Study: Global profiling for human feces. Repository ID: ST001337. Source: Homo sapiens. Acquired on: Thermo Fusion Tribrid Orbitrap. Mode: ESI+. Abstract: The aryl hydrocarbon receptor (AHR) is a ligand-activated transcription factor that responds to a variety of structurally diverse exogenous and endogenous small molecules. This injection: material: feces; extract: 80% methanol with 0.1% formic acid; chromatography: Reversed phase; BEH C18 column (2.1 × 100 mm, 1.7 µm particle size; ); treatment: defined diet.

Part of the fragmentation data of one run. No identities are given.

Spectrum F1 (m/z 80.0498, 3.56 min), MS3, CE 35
#ProductMz height
80.050 999
53.039 154
78.034 23

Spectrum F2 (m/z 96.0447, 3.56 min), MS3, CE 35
#ProductMz height
96.045 999
78.034 120
68.050 100
93.254 33
60.294 31
77.631 30
65.770 30
58.175 29

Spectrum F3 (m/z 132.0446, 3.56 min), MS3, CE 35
#ProductMz height
104.049 999
95.049 929
96.045 712
77.039 621
56.792 385

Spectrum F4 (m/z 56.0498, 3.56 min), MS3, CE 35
#ProductMz height
51.116 999

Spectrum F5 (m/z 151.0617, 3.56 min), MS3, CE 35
#ProductMz height
148.181 999
104.702 634
56.677 621
62.777 613
72.833 574
71.089 550
128.895 531

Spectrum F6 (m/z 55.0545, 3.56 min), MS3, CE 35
#ProductMz height
51.023 999

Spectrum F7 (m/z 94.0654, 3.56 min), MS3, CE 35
#ProductMz height
94.065 999

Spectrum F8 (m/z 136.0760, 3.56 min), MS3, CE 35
#ProductMz height
54.034 999
136.076 993
94.066 878
80.050 415
108.045 394
91.055 321
80.492 262

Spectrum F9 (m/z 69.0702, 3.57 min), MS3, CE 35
#ProductMz height
52.733 999
67.492 977
60.045 972
56.660 961
59.019 925
55.239 912
67.413 899
66.813 877
50.809 850
52.274 828
66.680 827
54.437 823
57.542 820
56.607 818
60.708 814
51.086 806

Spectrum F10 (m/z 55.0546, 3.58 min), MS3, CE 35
#ProductMz height
52.316 999
51.140 956
50.145 866

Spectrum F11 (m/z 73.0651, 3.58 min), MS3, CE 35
#ProductMz height
55.055 999
56.652 552

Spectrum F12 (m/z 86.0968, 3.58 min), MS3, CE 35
#ProductMz height
65.004 999
84.460 945
